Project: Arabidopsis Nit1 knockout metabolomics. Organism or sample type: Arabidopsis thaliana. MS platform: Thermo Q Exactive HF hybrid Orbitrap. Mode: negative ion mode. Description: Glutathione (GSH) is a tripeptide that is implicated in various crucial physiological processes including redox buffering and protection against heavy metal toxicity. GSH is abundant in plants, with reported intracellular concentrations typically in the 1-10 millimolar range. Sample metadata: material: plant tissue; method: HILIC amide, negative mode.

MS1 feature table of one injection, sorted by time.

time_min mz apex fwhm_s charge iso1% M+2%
6.40 241.899 2.7e5 7 - - -
6.41 617.263 6.0e5 3 1 34 9
6.41 335.135 4.4e5 3 - - -
6.43 228.037 1.3e6 7 - - -
6.43 99.008 9.0e5 6 - - -
6.43 258.062 4.0e5 4 1 15 -
6.43 71.012 2.7e5 1 - - -
6.44 609.147 3.1e6 3 1 30 8
6.44 804.205 1.2e6 4 1 37 13
6.44 672.143 9.8e5 4 1 28 8
6.44 323.135 6.8e5 2 1 14 -
6.44 223.097 3.4e5 3 1 15 -
6.44 100.003 3.3e5 8 - - -
6.44 384.115 3.0e5 2 1 16 -
6.45 144.029 1.5e6 3 1 5 -
6.45 351.120 9.9e5 3 1 17 -
6.45 336.058 6.6e5 3 1 14 -
6.45 375.203 4.8e5 3 1 19 -
6.45 414.116 4.6e5 3 1 15 -
6.45 546.177 3.7e5 3 1 31 -
6.45 658.240 3.6e5 3 1 35 11
6.46 166.017 1.3e6 3 1 6 4
6.46 129.018 9.4e5 9 - - -
6.46 500.157 6.0e5 3 1 26 3
6.46 421.208 4.0e5 3 1 23 -
6.47 112.987 3.8e5 4 - - -
6.50 419.092 5.8e5 3 1 18 -
6.50 264.088 5.5e5 3 1 14 -
6.51 161.045 2.1e6 11 1 7 -
6.51 133.050 1.8e6 16 1 6 -
6.51 252.147 4.5e5 2 - - -
6.51 432.101 3.8e5 2 1 12 -
6.51 478.155 3.7e5 2 1 26 -
6.51 332.063 3.5e5 8 - - -
6.51 224.005 2.5e5 14 - - -
6.51 236.005 2.3e6 15 1 7 2
6.51 369.083 1.8e6 3 1 18 3
6.51 142.998 1.1e6 16 - - -
6.51 279.027 3.7e5 6 1 10 -
6.51 112.987 3.6e5 3 - - -
